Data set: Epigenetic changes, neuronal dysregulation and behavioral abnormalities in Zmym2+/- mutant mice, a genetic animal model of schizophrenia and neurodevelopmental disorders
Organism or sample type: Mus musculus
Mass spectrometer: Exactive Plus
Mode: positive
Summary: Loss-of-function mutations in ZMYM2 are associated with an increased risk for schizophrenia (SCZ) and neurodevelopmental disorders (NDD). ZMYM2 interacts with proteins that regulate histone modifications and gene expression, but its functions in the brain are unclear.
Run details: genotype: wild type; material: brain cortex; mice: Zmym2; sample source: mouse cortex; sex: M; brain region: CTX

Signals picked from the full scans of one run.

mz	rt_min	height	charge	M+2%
259.154	4.41	1.4e5	-	-
262.217	4.41	1.4e5	-	-
476.395	4.41	1.2e5	-	-
461.286	4.41	6.8e5	1	-
444.332	4.41	2.2e5	-	-
532.385	4.41	2.1e5	1	-
400.306	4.41	1.8e5	-	-
827.441	4.41	9.3e4	1	-
420.260	4.41	7.7e4	-	-
520.422	4.41	7.5e4	-	-
302.306	4.42	6.6e5	1	-
576.412	4.42	1.6e5	-	-
468.309	4.42	1.4e5	1	-
620.438	4.42	1.2e5	-	-
688.537	4.42	8.0e4	-	-
503.378	4.42	7.7e4	-	-
678.479	4.42	8.9e4	1	-
324.288	4.43	4.9e5	1	-
468.390	4.43	3.4e5	1	-
546.401	4.43	2.6e5	1	-
590.427	4.43	2.3e5	1	-
488.359	4.43	2.1e5	1	-
386.327	4.43	1.7e5	1	-
548.347	4.43	1.6e5	1	-
634.453	4.43	1.6e5	1	-
502.374	4.43	2.5e5	-	-
303.232	4.43	1.2e5	1	-
394.330	4.43	8.9e4	-	-
363.220	4.44	1.7e5	1	-
298.082	4.44	1.2e5	-	-
399.215	4.44	1.0e5	1	-
281.051	4.44	9.2e4	-	-
396.242	4.44	1.8e5	1	-
394.259	4.44	1.3e5	-	-
512.417	4.45	1.6e5	1	-
556.443	4.45	1.1e5	-	-
377.233	4.45	1.1e5	-	-
592.373	4.45	1.1e5	-	-
314.269	4.45	1.0e5	1	-
558.307	4.45	9.5e4	1	-
